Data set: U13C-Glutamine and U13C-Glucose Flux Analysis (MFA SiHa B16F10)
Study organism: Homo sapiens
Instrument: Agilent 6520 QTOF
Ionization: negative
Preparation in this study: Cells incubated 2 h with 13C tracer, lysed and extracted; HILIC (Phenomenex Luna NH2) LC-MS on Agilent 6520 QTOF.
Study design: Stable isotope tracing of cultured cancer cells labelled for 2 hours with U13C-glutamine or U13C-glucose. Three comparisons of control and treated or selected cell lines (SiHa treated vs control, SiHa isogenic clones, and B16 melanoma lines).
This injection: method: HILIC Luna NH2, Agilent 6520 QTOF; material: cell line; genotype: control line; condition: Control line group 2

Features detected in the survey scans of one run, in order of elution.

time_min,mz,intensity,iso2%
26.28,210.918,2.3e3,-
26.28,285.095,1.2e3,-
26.28,416.266,9.6e2,-
26.28,582.805,9.4e2,-
26.30,254.906,2.7e3,-
26.30,521.847,1.3e3,-
26.31,373.865,9.9e2,-
26.33,698.767,1.0e3,-
26.33,428.839,9.6e2,-
26.35,735.769,1.5e3,-
26.35,134.972,1.2e3,-
26.36,612.786,3.1e3,-
26.36,233.046,1.3e3,-
26.36,733.770,1.3e3,-
26.36,177.038,1.2e3,-
26.36,296.884,1.1e3,-
26.38,561.812,1.4e3,-
26.38,330.846,1.2e3,-
26.38,350.910,1.0e3,-
26.40,659.790,9.7e2,-
26.40,576.823,9.6e2,-
26.41,553.818,2.8e3,-
26.41,195.910,1.7e3,-
26.41,273.883,1.2e3,-
26.43,276.925,1.4e3,-
26.43,295.887,1.3e3,-
26.43,708.774,1.3e3,-
26.43,452.830,1.1e3,-
26.45,210.914,2.3e3,-
26.45,314.884,2.0e3,-
26.45,514.947,1.3e3,-
26.45,631.794,1.0e3,-
26.46,196.996,1.1e3,-
26.46,198.954,1.0e3,-
26.50,210.917,2.3e3,-
26.50,276.880,2.2e3,-
26.50,742.757,1.2e3,-
26.50,778.776,1.1e3,-
26.50,628.745,1.0e3,-
26.51,314.881,2.0e3,-
26.51,702.802,1.1e3,-
26.53,459.830,1.8e3,-
26.53,254.952,1.3e3,-
26.55,276.929,1.4e3,-
26.55,698.757,1.2e3,-
26.56,630.794,1.8e3,-
26.56,319.889,1.6e3,-
26.56,177.042,1.3e3,-
26.56,417.871,1.2e3,-
26.56,690.763,1.1e3,-
26.58,350.860,1.6e3,-
26.58,614.784,1.3e3,-
26.58,674.792,1.2e3,-
26.58,254.957,1.2e3,-
26.60,596.814,3.4e3,-
26.60,516.816,1.9e3,-
26.61,195.911,1.8e3,-
26.61,613.786,1.6e3,-
26.63,658.791,2.5e3,-
26.63,804.767,1.4e3,-
26.63,942.717,9.9e2,-
26.65,319.887,2.1e3,-
26.65,150.935,1.1e3,-
26.65,146.027,1.0e3,-
26.65,350.907,9.6e2,-
26.66,276.925,1.4e3,-
26.66,598.817,1.2e3,-
26.68,392.849,1.1e3,-
26.70,330.847,1.1e3,-
26.70,674.781,1.0e3,-
26.71,982.998,3.3e3,-
26.71,332.884,1.8e3,-
26.71,175.959,1.2e3,-
26.71,717.760,1.1e3,-
26.71,254.954,1.1e3,-
26.73,195.032,1.3e3,-
26.73,611.788,9.9e2,-
26.75,137.936,3.3e3,-
26.75,551.814,1.7e3,-
26.75,193.054,1.1e3,-
26.76,319.888,1.7e3,-
26.78,264.007,1.5e3,-
26.78,318.148,1.2e3,-
26.78,345.014,1.2e3,-
26.80,356.995,1.8e3,-
26.83,434.971,1.5e3,-
26.85,550.768,2.1e3,-
26.85,210.921,1.9e3,-
26.85,177.041,1.3e3,-
26.85,270.935,1.0e3,-
26.86,431.834,2.5e3,-
26.86,516.806,1.5e3,-
26.86,331.000,1.3e3,-
26.86,672.749,1.2e3,-
26.88,551.800,1.2e3,-
26.88,373.864,1.1e3,-
26.88,574.308,9.6e2,-
26.90,418.243,1.1e3,-
26.91,432.833,2.5e3,-
26.91,296.886,1.2e3,-
26.91,235.111,1.0e3,-
26.91,377.188,9.7e2,-
26.91,478.267,9.6e2,-
26.93,177.039,1.5e3,-
26.93,461.284,1.4e3,-
26.93,463.268,1.1e3,-
26.95,176.928,1.3e3,-
26.96,1030.009,1.8e3,-
26.96,476.296,1.1e3,-
26.96,997.011,1.1e3,-
26.98,295.890,1.9e3,-
26.98,318.151,1.2e3,-
26.98,261.126,1.2e3,-
26.98,334.145,1.0e3,-
26.98,465.274,9.6e2,-
26.98,374.859,9.5e2,-
27.00,268.154,1.5e3,-
27.00,626.334,1.1e3,-
27.01,390.965,1.3e3,-
27.03,489.292,1.3e3,-
27.05,312.987,3.4e3,-
27.05,176.930,1.3e3,-
27.05,235.924,1.0e3,-
27.06,675.384,1.1e3,-
27.08,253.021,3.0e3,-
27.08,413.829,1.6e3,-
27.08,463.275,1.5e3,-
27.08,254.909,1.4e3,-
27.08,417.269,1.3e3,-
27.08,685.373,1.2e3,-
27.08,651.366,1.1e3,-
27.08,637.362,1.0e3,-
27.08,626.345,9.6e2,-
27.10,285.047,2.6e3,-
27.10,268.157,1.5e3,-
27.10,390.250,1.5e3,-
27.10,168.964,1.3e3,-
27.10,491.301,1.2e3,-
27.10,592.326,1.2e3,-
27.10,450.288,1.1e3,-
27.10,715.379,1.1e3,-
27.11,345.016,1.5e3,-
27.11,314.880,1.4e3,-
27.11,659.360,1.3e3,-
27.11,700.387,1.3e3,-
27.11,783.431,1.1e3,-
27.11,635.354,1.1e3,-
27.11,474.288,1.0e3,-
27.13,643.360,2.2e3,-
27.13,293.177,2.2e3,-
27.13,418.250,1.4e3,-
27.13,519.327,1.4e3,-
27.13,621.352,9.9e2,-
27.15,617.351,1.6e3,-
27.15,195.906,1.0e3,-
27.15,217.104,1.0e3,-
27.15,729.391,9.8e2,-
27.16,609.353,1.4e3,-
27.16,645.355,1.2e3,-
27.16,687.372,1.1e3,-
27.16,313.238,1.0e3,-
27.16,490.291,1.0e3,-
27.16,393.155,1.0e3,-
27.16,511.305,1.0e3,-
27.18,174.059,3.2e3,-
27.18,157.126,1.5e3,-
27.18,435.279,1.3e3,-
27.18,675.369,1.2e3,-
27.18,715.385,1.2e3,-
27.18,657.356,1.1e3,-
27.20,447.275,2.7e3,-
27.20,607.381,2.2e3,-
27.20,450.290,1.4e3,-
27.20,446.272,1.1e3,-
27.20,619.350,1.0e3,-
27.20,462.281,1.0e3,-
27.21,735.374,1.4e3,-
27.21,476.304,1.4e3,-
27.21,671.358,1.0e3,-
27.21,791.412,9.7e2,-
27.23,459.308,2.5e3,-
27.23,199.171,1.8e3,-
27.23,304.172,1.4e3,-
27.23,623.366,1.2e3,-
27.23,669.369,1.1e3,-
27.23,635.365,1.1e3,-
27.23,685.368,1.1e3,-
27.23,717.391,1.1e3,-
27.23,592.334,1.0e3,-
27.23,391.240,1.0e3,-
27.23,420.235,9.8e2,-
27.25,349.024,2.4e3,-
27.25,806.984,1.8e3,-
27.25,235.111,1.4e3,-
27.25,423.273,1.4e3,-
27.25,435.276,1.4e3,-
27.25,489.286,1.3e3,-
27.25,483.303,1.2e3,-
27.25,608.370,1.2e3,-
27.25,490.295,1.1e3,-
